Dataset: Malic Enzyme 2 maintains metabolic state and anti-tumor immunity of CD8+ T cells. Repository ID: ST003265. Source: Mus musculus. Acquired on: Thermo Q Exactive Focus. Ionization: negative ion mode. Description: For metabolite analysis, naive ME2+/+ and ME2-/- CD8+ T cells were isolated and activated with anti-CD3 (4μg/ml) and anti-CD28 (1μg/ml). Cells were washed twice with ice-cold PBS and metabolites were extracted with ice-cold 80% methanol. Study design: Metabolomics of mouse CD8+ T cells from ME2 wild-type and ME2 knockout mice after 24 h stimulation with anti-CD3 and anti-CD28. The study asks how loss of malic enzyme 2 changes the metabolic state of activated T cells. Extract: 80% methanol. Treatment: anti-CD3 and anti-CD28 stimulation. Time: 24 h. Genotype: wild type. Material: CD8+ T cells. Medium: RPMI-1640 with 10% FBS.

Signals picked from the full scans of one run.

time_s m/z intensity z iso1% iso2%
437 447.320 2.0e5 - - -
437 891.756 2.0e5 - - -
437 733.998 1.4e5 - - -
438 551.995 5.9e5 - - -
438 747.672 2.4e5 - - -
438 888.515 2.0e5 - - -
438 863.511 2.0e5 - - -
439 497.660 7.1e5 - - -
439 697.997 3.0e5 - - -
439 569.996 2.3e5 - - -
439 463.471 1.5e5 - - -
440 553.326 4.8e5 - - -
440 250.055 4.5e5 - - -
440 642.331 2.3e5 - - -
440 661.330 2.0e5 - - -
440 840.746 1.6e5 - - -
440 603.667 1.5e5 - - -
441 108.920 5.2e5 - - -
441 384.484 4.2e5 - - -
441 764.008 3.2e5 - - -
441 658.002 2.3e5 - - -
441 640.334 2.3e5 - - -
441 818.343 2.1e5 - - -
441 849.261 1.9e5 - - -
441 749.669 1.9e5 - - -
441 598.975 1.6e5 - - -
441 467.465 1.4e5 - - -
441 279.928 1.4e5 - - -
441 906.010 1.4e5 - - -
442 299.986 5.1e5 - - -
442 199.971 5.0e5 - - -
442 732.001 4.0e5 - - -
442 479.992 3.1e5 - - -
442 640.999 2.6e5 - - -
442 878.005 2.0e5 - - -
442 300.985 1.7e5 - - -
442 783.507 1.6e5 - - -
442 433.493 1.3e5 - - -
443 696.000 9.0e5 - - -
443 464.987 7.9e5 - - -
443 74.940 7.3e5 - - -
443 407.990 6.4e5 - - -
443 516.659 5.3e5 - - -
443 491.489 5.2e5 - - -
443 500.989 4.6e5 - - -
443 874.675 4.1e5 - - -
443 91.967 3.3e5 - - -
443 429.652 2.7e5 - - -
443 518.989 2.4e5 - - -
443 905.261 2.2e5 - - -
443 136.863 1.9e5 - - -
443 838.342 1.9e5 - - -
443 357.464 1.8e5 - - -
443 412.982 1.6e5 - - -
443 836.758 1.5e5 - - -
443 785.324 1.4e5 - - -
444 330.482 1.1e6 - - -
444 768.668 3.0e5 - - -
444 864.509 2.4e5 - - -
444 784.505 1.7e5 - - -
444 870.015 1.5e5 - - -
445 697.651 1.9e5 - - -
445 498.659 1.3e5 - - -
446 730.670 3.8e5 - - -
446 660.664 2.1e5 - - -
446 465.468 2.0e5 - - -
446 406.991 1.9e5 - - -
446 622.666 1.9e5 - - -
446 625.329 1.7e5 - - -
446 838.327 1.5e5 - - -
446 411.984 4.7e5 - - -
446 800.675 2.7e5 - - -
446 604.333 2.6e5 - - -
446 905.760 2.6e5 - - -
446 352.989 2.2e5 - - -
446 439.484 1.6e5 - - -
446 501.975 1.6e5 - - -
446 391.653 1.5e5 - - -
446 486.496 1.3e5 - - -
446 567.999 1.3e5 - - -
447 695.334 1.1e6 - - -
447 331.480 7.4e5 - - -
447 496.995 4.3e5 - - -
447 889.513 3.1e5 - - -
447 835.678 1.8e5 - - -
447 925.681 1.8e5 - - -
447 841.246 1.6e5 - - -
447 694.337 1.6e5 - - -
447 461.659 1.4e5 - - -
448 837.342 8.7e5 - - -
448 770.000 1.4e5 - - -
449 783.673 7.7e5 - - -
449 696.666 7.3e5 - - -
449 126.905 6.6e5 - - -
449 892.509 3.6e5 - - -
449 134.866 2.2e5 - - -
449 804.004 2.0e5 - - -
449 821.006 1.5e5 - - -
449 691.340 1.3e5 - - -
449 279.928 1.3e5 - - -
